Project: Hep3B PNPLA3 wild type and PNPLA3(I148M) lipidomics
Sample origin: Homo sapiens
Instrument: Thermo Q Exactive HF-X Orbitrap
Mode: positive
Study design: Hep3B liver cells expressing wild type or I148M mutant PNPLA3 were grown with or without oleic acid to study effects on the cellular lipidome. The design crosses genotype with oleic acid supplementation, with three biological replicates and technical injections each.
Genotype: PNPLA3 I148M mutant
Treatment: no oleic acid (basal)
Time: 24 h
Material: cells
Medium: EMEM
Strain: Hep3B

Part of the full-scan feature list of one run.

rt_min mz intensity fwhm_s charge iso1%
12.68 214.358 4.2e6 15 - -
12.68 728.604 2.5e6 5 - -
12.68 771.571 2.4e6 16 - -
12.68 1453.104 2.0e6 9 - -
12.69 793.087 2.3e6 25 - -
12.69 844.536 1.3e6 6 - -
12.70 1550.190 2.6e6 16 - -
12.70 910.646 2.5e6 5 - -
12.70 798.540 2.0e6 30 - -
12.70 551.504 2.0e6 7 - -
12.70 1544.658 1.7e6 9 - -
12.72 780.192 2.5e6 19 - -
12.73 760.738 3.5e6 9 - -
12.73 1452.099 2.0e6 15 - -
12.75 825.619 1.3e6 16 - -
12.76 786.667 5.1e6 16 1 50
12.78 758.625 6.6e6 14 1 28
12.79 882.606 5.6e6 7 1 47
12.79 214.359 3.7e6 18 - -
12.79 606.553 2.7e6 9 - -
12.79 750.544 2.3e6 6 - -
12.79 865.580 2.1e6 7 - -
12.79 760.713 1.8e6 13 - -
12.79 1508.148 1.8e6 12 - -
12.79 786.200 1.6e6 10 - -
12.79 770.561 1.5e6 9 - -
12.80 740.519 5.8e6 10 1 51
12.80 815.562 1.9e6 16 - -
12.80 302.791 1.3e6 21 - -
12.82 890.591 1.7e6 13 - -
12.82 794.104 1.3e6 10 - -
12.86 1000.900 2.4e6 16 - -
12.86 824.616 2.3e6 22 - -
12.86 839.625 1.8e6 18 - -
12.86 780.553 1.7e6 15 - -
12.88 809.587 4.7e6 19 - -
12.88 1571.182 3.7e6 10 - -
12.88 1598.200 2.4e6 9 - -
12.88 786.735 1.5e6 7 - -
12.88 570.457 1.2e6 10 - -
12.89 760.203 1.8e6 6 - -
12.89 643.565 1.6e6 5 - -
12.89 1526.111 1.6e6 9 1 128
12.89 1542.142 1.1e6 10 - -
12.91 766.536 7.4e6 10 1 46
12.91 963.905 5.2e6 6 1 73
12.91 1596.194 3.8e6 10 - -
12.91 810.689 2.0e6 6 - -
12.91 1544.158 1.4e6 8 - -
12.91 920.622 1.2e6 5 - -
12.91 1622.205 1.1e6 6 - -
12.92 1570.176 4.1e6 11 - -
12.92 682.652 1.7e6 7 - -
12.92 732.589 1.6e6 23 - -
12.92 750.525 1.4e6 4 - -
12.92 760.983 1.3e6 7 - -
12.93 832.582 3.4e6 9 - -
12.93 766.748 2.5e6 9 - -
12.93 738.653 1.4e6 7 - -
12.95 760.648 3.7e6 6 - -
12.95 866.588 3.3e6 10 1 64
12.95 864.575 1.5e6 8 - -
12.96 1486.083 6.4e6 7 1 96
12.96 1597.196 2.9e6 14 - -
12.98 654.553 2.3e6 5 - -
12.98 537.535 1.8e6 12 - -
12.98 1502.114 1.8e6 12 - -
12.98 1551.122 1.1e6 5 - -
12.99 1564.122 3.6e6 14 - -
12.99 1005.856 2.5e6 8 - -
12.99 1001.906 1.8e6 16 - -
12.99 1605.167 1.7e6 13 - -
12.99 754.616 1.6e6 57 - -
12.99 1916.388 1.0e6 6 - -
13.01 1919.876 2.0e6 7 2 234
13.02 1578.148 6.2e6 10 1 90
13.02 774.813 4.4e6 10 - -
13.02 762.369 4.3e6 10 - -
13.02 631.565 2.7e6 11 - -
13.02 763.358 2.2e6 10 - -
13.02 768.938 2.0e6 5 - -
13.02 775.833 2.0e6 9 - -
13.02 1942.392 1.2e6 5 - -
13.02 965.912 1.1e6 10 - -
13.02 891.595 1.0e6 8 - -
13.04 806.505 2.1e6 9 - -
13.04 1503.119 1.7e6 10 - -
13.04 769.450 1.5e6 8 - -
13.04 934.636 1.4e6 9 - -
13.04 1916.892 1.3e6 6 1 87
13.04 1917.396 9.4e5 9 2 124
13.05 1558.097 7.3e6 8 1 93
13.05 908.621 3.1e6 10 1 55
13.05 1516.130 1.6e6 9 1 110
13.05 1604.162 1.4e6 13 - -
13.05 1931.376 1.3e6 5 2 154
13.05 1930.882 1.2e6 8 1 170
13.05 1547.600 1.1e6 6 2 98
13.05 341.305 9.7e5 9 - -
13.05 864.638 7.3e5 5 - -
13.06 606.553 3.1e6 16 1 33
13.06 1536.600 1.7e6 4 - -
13.08 820.585 4.2e6 10 1 67
13.08 1541.120 1.4e6 15 1 121
13.08 783.637 9.9e5 12 - -
13.08 552.535 8.6e5 8 - -
13.09 1551.128 1.0e6 10 - -
13.09 749.548 7.1e5 8 - -
13.11 605.550 8.4e6 13 - -
13.11 1562.115 6.9e6 13 1 106
13.11 540.535 1.7e6 7 - -
13.11 1565.127 1.5e6 15 - -
13.11 1561.105 1.3e6 10 - -
13.11 1606.174 9.4e5 5 - -
13.11 1598.208 8.3e5 17 - -
13.12 733.621 6.5e6 12 1 43
13.12 653.549 3.9e6 8 - -
13.12 1543.148 1.6e6 16 1 46
13.12 1588.129 1.2e6 4 1 76
13.12 1584.111 1.1e6 7 1 128
13.12 777.566 9.6e5 8 - -
13.12 760.965 6.2e5 17 - -
13.14 1550.121 1.5e6 10 - -
13.14 1576.137 7.2e5 8 - -
13.14 719.576 6.9e5 6 - -
13.15 1582.169 1.5e6 22 - -
13.15 815.561 7.5e5 15 - -
13.16 658.540 7.8e6 7 1 41
13.16 684.556 6.3e6 8 1 46
13.16 832.582 3.7e6 22 1 58
13.16 828.574 2.1e6 11 1 50
13.16 766.754 1.6e6 17 - -
13.16 664.458 1.2e6 12 - -
13.16 641.514 1.2e6 6 - -
13.16 794.105 9.6e5 23 - -
13.16 730.537 8.7e5 22 - -
13.16 754.532 8.3e5 5 - -
13.16 664.496 8.1e5 5 - -
13.16 775.562 7.8e5 6 - -
13.16 1534.183 6.9e5 8 - -
13.18 760.503 2.4e6 8 - -
13.18 786.532 2.3e6 4 - -
13.18 1577.140 1.1e6 9 - -
13.18 630.553 1.0e6 8 - -
13.18 703.574 8.9e5 31 - -
13.18 689.515 8.4e5 5 - -
13.18 704.520 7.0e5 6 - -
13.18 663.495 6.9e5 4 - -
13.18 1449.089 6.3e5 4 - -
13.19 706.538 3.9e6 45 - -
13.19 817.578 2.2e6 23 - -
13.19 787.519 1.7e6 16 - -
13.19 858.598 1.2e6 10 - -
13.19 1574.202 1.0e6 17 - -
13.19 786.466 8.6e5 10 - -
13.19 1599.214 8.5e5 10 - -
13.19 798.093 6.3e5 6 - -
13.21 767.770 8.2e5 8 - -
13.22 780.189 1.7e6 10 - -
13.22 793.093 1.6e6 7 - -
13.22 781.180 8.8e5 7 - -
13.24 816.576 4.0e6 36 - -
13.24 550.628 2.8e6 10 1 36
13.24 794.605 2.7e6 10 - -
13.24 787.689 1.6e6 19 - -
13.24 1478.114 9.5e5 12 1 55
13.24 1553.133 8.8e5 11 - -
13.24 1534.092 7.9e5 6 1 116
13.24 782.506 7.0e5 10 - -
13.24 882.605 6.9e5 4 - -
13.24 708.545 6.8e5 33 - -
13.25 1531.151 4.9e6 9 1 41
13.25 786.667 3.1e6 16 1 55
13.25 753.550 2.2e6 7 - -
13.25 790.611 1.7e6 17 - -
13.25 1515.117 1.6e6 7 - -
13.25 313.273 1.3e6 14 - -
13.25 1335.852 1.2e6 6 1 95
13.25 551.503 1.0e6 10 - -
13.25 1357.833 8.5e5 7 - -
13.25 787.000 7.8e5 20 - -
13.25 828.507 6.9e5 12 - -
13.27 1511.085 7.9e5 5 - -
13.27 716.553 7.0e5 36 - -
13.28 766.535 6.8e6 10 1 54
13.28 1488.100 4.5e6 6 1 92
13.28 786.686 3.0e6 21 - -
13.28 1504.131 3.0e6 10 1 98
13.28 752.559 1.1e6 8 - -
13.28 811.653 8.6e5 8 - -
13.30 809.651 4.0e6 17 - -
13.30 1482.902 1.9e6 7 1 85
13.30 282.279 1.4e6 10 - -
13.30 1518.144 1.1e6 16 1 75
13.30 566.550 1.1e6 10 - -
13.30 788.520 8.7e5 7 - -
13.30 782.603 6.4e5 10 - -
13.31 1148.765 1.7e6 7 1 77
13.31 1552.129 1.0e6 12 - -
13.31 781.183 8.5e5 12 - -
13.32 824.557 2.7e6 24 1 51
13.32 214.359 1.4e6 36 - -
13.32 841.579 1.2e6 10 1 73
13.35 759.222 8.1e6 9 1 70
13.35 771.635 1.7e6 15 1 48
13.35 584.473 1.2e6 400 1 48
13.35 831.640 1.1e6 20 - -
13.35 688.521 8.9e5 57 - -
13.35 341.305 7.1e5 13 - -
13.35 1028.919 7.1e5 15 - -
13.37 818.606 6.0e6 14 1 61
13.37 891.595 5.6e6 6 1 54
13.37 746.660 8.0e5 16 - -
13.38 799.603 2.1e6 15 - -
13.38 913.578 1.9e6 6 1 42
13.40 1279.825 3.6e6 6 1 80
13.41 830.638 1.4e6 23 - -
13.41 849.620 7.6e5 12 - -
13.41 713.656 7.1e5 58 - -
13.41 876.570 6.5e5 19 - -
13.41 615.534 6.3e5 7 - -
13.43 812.546 1.3e6 29 - -
13.44 798.596 4.0e6 34 - -
13.44 798.542 2.2e6 26 1 54
13.44 829.678 1.4e6 12 - -
13.44 1006.860 8.5e5 22 - -
13.46 663.453 2.4e6 71 - -
13.46 1349.058 1.7e6 10 1 68
13.46 1323.044 1.1e6 7 1 81
13.46 1106.755 1.1e6 7 1 93
13.46 1338.062 6.2e5 10 - -
13.47 745.621 6.4e6 15 1 47
13.47 686.574 1.3e6 8 - -
13.47 1309.837 1.1e6 7 1 59
13.49 1103.940 5.4e6 6 1 72
13.49 558.509 4.2e6 5 1 38
13.49 806.569 3.4e6 9 1 51
13.49 579.438 3.3e6 6 1 37
13.49 285.242 3.3e6 7 1 18
13.49 523.472 2.4e6 5 1 46
13.49 848.616 1.3e6 18 - -
13.49 691.527 1.2e6 5 - -
13.50 1337.059 7.6e5 12 - -
13.50 1326.863 6.4e5 6 - -
13.52 1129.955 4.3e6 7 1 73
13.52 986.714 1.2e6 6 1 80
13.52 538.539 6.6e5 51 - -
13.53 707.541 1.9e6 41 - -
13.53 1375.075 8.6e5 22 1 77
13.53 846.600 8.3e5 13 - -
13.53 1535.181 6.7e5 11 - -
13.55 1080.741 2.2e6 7 1 71
13.55 672.525 8.4e5 50 - -
13.55 768.338 7.9e5 22 - -
13.55 780.940 6.8e5 22 - -
13.56 1171.943 6.3e5 5 - -
13.58 1155.971 5.2e6 8 1 77
13.58 777.610 4.9e6 23 - -
13.58 605.454 4.5e6 10 1 40
13.58 688.551 2.1e6 6 1 52
13.58 1205.986 1.6e6 6 1 81
13.59 862.631 5.9e6 15 - -
13.59 549.487 4.6e6 8 1 41
13.59 655.469 3.0e6 7 1 46
13.59 617.512 1.5e6 5 - -
13.59 618.517 1.1e6 5 - -
13.59 1253.810 6.8e5 5 - -
13.59 1151.015 6.8e5 5 - -
13.59 1534.175 6.2e5 28 - -
13.61 313.273 6.1e6 7 1 21
13.61 311.258 6.0e6 9 1 21
13.61 339.289 5.9e6 9 1 24
13.61 798.656 2.1e6 22 - -
13.61 617.550 1.4e6 11 1 40
13.61 361.273 1.4e6 7 - -
13.61 662.535 8.3e5 6 - -
13.62 1232.002 2.3e6 6 1 61
13.62 934.637 1.2e6 5 1 48
13.62 838.558 7.6e5 43 - -
13.62 593.513 7.4e5 6 - -
13.62 1401.088 6.8e5 17 - -
13.62 1197.962 6.4e5 6 - -
13.64 702.542 4.6e6 11 - -
13.64 681.485 4.3e6 10 1 41
13.64 1181.986 4.2e6 11 1 85
13.64 643.529 2.4e6 9 1 54
13.64 780.551 1.7e6 19 1 56
13.64 524.540 1.2e6 9 1 47
13.64 1570.176 9.8e5 13 - -
13.64 1363.073 9.7e5 17 1 72
13.64 778.612 7.9e5 20 - -
13.64 1177.031 6.3e5 6 - -
13.65 631.470 4.3e6 11 1 47
13.65 797.654 4.2e6 19 - -
13.65 1258.017 1.2e6 9 1 80
13.65 653.550 8.4e5 11 1 60
13.65 799.660 6.3e5 22 - -
13.67 575.503 3.7e6 8 1 41
13.67 1208.002 2.4e6 7 1 93
13.67 1502.113 1.2e6 6 1 71
13.67 1389.090 1.1e6 13 1 84
13.67 214.354 9.1e5 13 - -
13.67 1528.129 8.4e5 6 1 96
13.67 659.513 6.7e5 22 - -
13.67 816.626 6.4e5 16 - -
13.68 629.550 6.9e6 8 1 47
13.68 792.551 5.3e6 9 1 51
13.68 1132.772 2.6e6 8 1 74
13.68 1540.131 2.3e6 6 1 87
13.68 703.545 2.1e6 11 1 25
13.68 841.640 1.4e6 19 - -
13.68 1544.159 1.4e6 9 1 102
13.68 774.667 9.1e5 21 - -
13.68 1564.128 9.1e5 6 1 98
13.68 1571.180 9.1e5 13 - -
13.70 591.534 2.5e6 11 1 47
13.70 1582.175 1.2e6 9 1 90
13.70 850.571 1.2e6 13 1 49
13.71 754.534 2.0e6 13 1 43
13.71 1402.093 6.3e5 9 - -
13.73 860.614 3.5e6 17 1 50
13.73 728.559 2.7e6 12 1 58
13.73 813.550 6.7e5 17 - -
13.73 1427.102 6.2e5 12 - -
13.74 686.573 3.0e6 7 1 47
13.74 691.527 2.2e6 7 1 48
13.74 740.556 8.4e5 17 - -
13.74 708.506 6.4e5 6 - -
13.76 766.571 1.1e6 16 1 38
13.77 850.631 2.2e6 16 1 58
13.79 667.613 1.9e6 71 - -
13.79 804.575 7.9e5 26 1 47
13.79 856.653 6.9e5 17 - -
13.80 1263.830 1.5e6 7 1 73
13.80 680.480 1.2e6 74 - -
13.80 214.356 6.8e5 13 - -
13.85 795.609 3.1e6 17 - -
13.85 771.637 1.3e6 25 1 56
13.85 774.535 9.3e5 13 - -
13.86 890.637 7.7e5 7 1 39
13.86 641.549 6.2e5 6 1 37
13.88 438.379 6.9e5 31 - -
13.89 794.606 5.8e6 18 - -
13.89 824.615 4.4e6 18 1 49
13.89 1106.756 2.2e6 7 1 61
13.89 842.591 2.0e6 10 1 51
13.89 668.617 1.1e6 60 - -
13.89 970.719 9.0e5 6 1 53
13.89 804.550 7.1e5 5 - -
13.91 820.621 5.2e6 27 1 55
13.91 778.575 2.9e6 9 1 42
13.91 604.506 1.3e6 6 1 35
13.91 1154.076 8.3e5 5 1 57
13.91 530.529 7.0e5 8 1 55
13.92 1181.039 2.0e6 5 1 101
13.92 868.606 1.2e6 20 1 54
13.92 658.595 7.0e5 56 - -
13.92 264.268 6.9e5 6 - -
13.94 610.541 7.1e6 5 1 38
13.94 631.469 3.3e6 7 1 39
13.94 337.273 2.5e6 7 1 25
13.94 610.586 2.2e6 7 1 38
13.94 313.273 1.7e6 6 1 23
13.94 1207.994 1.4e6 6 1 78
13.94 575.503 1.4e6 6 - -
13.94 687.631 1.4e6 55 - -
13.94 1207.055 1.1e6 7 1 66
13.95 1234.018 1.4e6 7 1 84
13.95 601.519 1.0e6 7 1 38
13.97 636.556 6.3e6 7 1 45
13.97 657.485 3.1e6 9 1 37
13.97 1279.825 7.0e5 6 1 86
13.97 1260.033 6.7e5 7 1 75
14.00 274.274 2.2e6 33 - -
14.00 768.588 2.2e6 26 - -
14.00 313.321 8.5e5 42 - -
14.01 827.634 2.5e6 30 - -
14.01 729.661 1.9e6 30 - -
14.03 723.602 3.5e6 32 1 51
14.03 745.655 3.5e6 27 1 41
14.03 665.655 1.9e6 76 - -
14.03 1237.814 1.7e6 6 1 83
14.03 707.605 1.6e6 27 1 50
14.03 1027.912 1.3e6 25 1 78
14.03 271.151 6.9e5 17 - -
14.05 1005.856 1.3e6 33 1 72
14.05 1011.906 1.1e6 19 1 79
14.05 352.246 7.0e5 20 - -
14.05 824.661 6.3e5 11 1 70
14.06 730.660 7.6e5 20 - -
14.09 707.496 1.2e6 14 1 68
14.09 666.601 9.7e5 76 - -
14.11 691.527 2.0e6 7 1 61
14.11 227.070 1.5e6 295 - -
14.11 769.591 1.1e6 26 - -
14.11 665.512 7.5e5 15 1 62
14.12 772.621 3.3e6 18 - -
14.12 818.566 2.6e6 7 1 49
14.12 655.566 2.0e6 8 1 54
14.12 686.574 1.9e6 11 1 60
